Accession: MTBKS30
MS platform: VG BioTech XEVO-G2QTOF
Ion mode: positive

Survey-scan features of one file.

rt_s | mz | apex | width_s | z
22 | 97.968 | 2.0e1 | 3 | -
49 | 122.924 | 1.3e3 | 2 | -
67 | 142.122 | 7.5e2 | 8 | 1
69 | 111.079 | 1.1e2 | 8 | -
71 | 93.070 | 4.9e1 | 5 | -
74 | 111.077 | 7.4e1 | 2 | -
77 | 128.106 | 4.3e2 | 3 | -
77 | 70.065 | 5.0e2 | 3 | -
82 | 82.029 | 3.2e2 | 4 | -
82 | 102.054 | 5.2e1 | 6 | -
85 | 84.044 | 6.6e2 | 7 | -
91 | 111.079 | 1.4e2 | 5 | -
96 | 91.053 | 4.0e1 | 5 | -
97 | 111.082 | 2.1e2 | 2 | -
97 | 143.125 | 2.0e2 | 2 | -
98 | 143.130 | 2.3e2 | 1 | -
99 | 93.070 | 1.5e2 | 1 | -
103 | 143.128 | 2.4e2 | 1 | -
103 | 91.056 | 4.1e1 | 1 | -
103 | 143.133 | 1.1e2 | 2 | -
103 | 124.115 | 4.6e1 | 3 | -
104 | 111.080 | 7.4e2 | 3 | -
105 | 142.122 | 3.8e3 | 5 | -
107 | 94.076 | 5.5e1 | 4 | -
107 | 78.042 | 4.4e1 | 4 | -
108 | 93.070 | 8.1e2 | 4 | -
108 | 121.064 | 5.1e3 | 4 | 1
108 | 92.057 | 6.4e1 | 3 | -
109 | 103.054 | 5.6e2 | 4 | -
109 | 77.038 | 3.2e2 | 3 | -
109 | 91.054 | 3.1e2 | 4 | -
110 | 94.070 | 5.1e1 | 5 | -
110 | 103.048 | 7.7e1 | 3 | -
110 | 122.066 | 3.0e2 | 1 | -
116 | 189.093 | 8.7e1 | 2 | -
117 | 188.091 | 8.1e2 | 3 | 1
118 | 98.058 | 1.6e2 | 2 | -
119 | 98.060 | 2.3e2 | 2 | -
122 | 136.049 | 7.6e1 | 2 | -
122 | 91.054 | 3.9e2 | 2 | -
